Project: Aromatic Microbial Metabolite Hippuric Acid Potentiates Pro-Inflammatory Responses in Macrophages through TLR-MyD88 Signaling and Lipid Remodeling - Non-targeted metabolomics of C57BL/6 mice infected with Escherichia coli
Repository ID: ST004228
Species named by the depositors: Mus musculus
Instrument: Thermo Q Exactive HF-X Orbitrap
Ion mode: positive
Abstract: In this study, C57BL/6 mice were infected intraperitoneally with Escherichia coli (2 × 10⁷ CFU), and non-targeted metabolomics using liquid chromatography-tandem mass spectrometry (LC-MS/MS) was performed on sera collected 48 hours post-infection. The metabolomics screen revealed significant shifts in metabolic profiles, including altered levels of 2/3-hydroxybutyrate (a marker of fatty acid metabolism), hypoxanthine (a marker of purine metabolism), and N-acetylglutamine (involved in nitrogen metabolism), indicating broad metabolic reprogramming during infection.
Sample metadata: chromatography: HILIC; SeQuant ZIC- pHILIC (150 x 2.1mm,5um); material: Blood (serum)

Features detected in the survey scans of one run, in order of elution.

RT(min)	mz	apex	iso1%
9.15	242.1585	1.3e5	-
9.15	240.1712	1.1e5	-
9.15	256.1912	1.0e5	-
9.16	217.1076	4.5e6	-
9.16	153.0714	4.5e6	-
9.16	152.1286	4.4e6	-
9.16	107.0658	3.8e6	-
9.16	61.0400	1.9e6	-
9.16	176.0567	4.5e5	-
9.16	88.0518	4.3e5	-
9.16	135.0607	3.6e5	-
9.16	177.0909	2.8e5	-
9.16	198.0386	2.7e5	-
9.16	130.0503	2.0e5	-
9.16	123.0808	1.6e5	-
9.16	129.0550	1.3e5	-
9.16	365.1629	1.1e5	-
9.18	232.0521	3.7e5	-
9.18	365.1061	3.0e5	-
9.18	155.0788	1.6e5	-
9.18	142.1230	1.6e5	-
9.18	360.1506	1.3e5	-
9.18	198.1242	1.1e5	-
9.20	91.0545	1.9e6	-
9.20	154.0779	8.6e5	16
9.20	154.0854	2.5e5	-
9.20	147.0808	2.4e5	-
9.20	152.0680	2.2e5	-
9.20	392.2065	1.9e5	-
9.20	157.1704	1.6e5	-
9.20	392.9609	1.5e5	-
9.20	154.0651	1.4e5	-
9.20	106.0624	1.3e5	-
9.20	104.0789	1.1e5	-
9.20	187.1446	1.1e5	-
9.22	195.1232	2.4e6	-
9.22	61.0400	2.0e6	-
9.22	165.0915	1.3e5	-
9.22	126.0917	1.2e5	-
9.22	145.0976	1.2e5	-
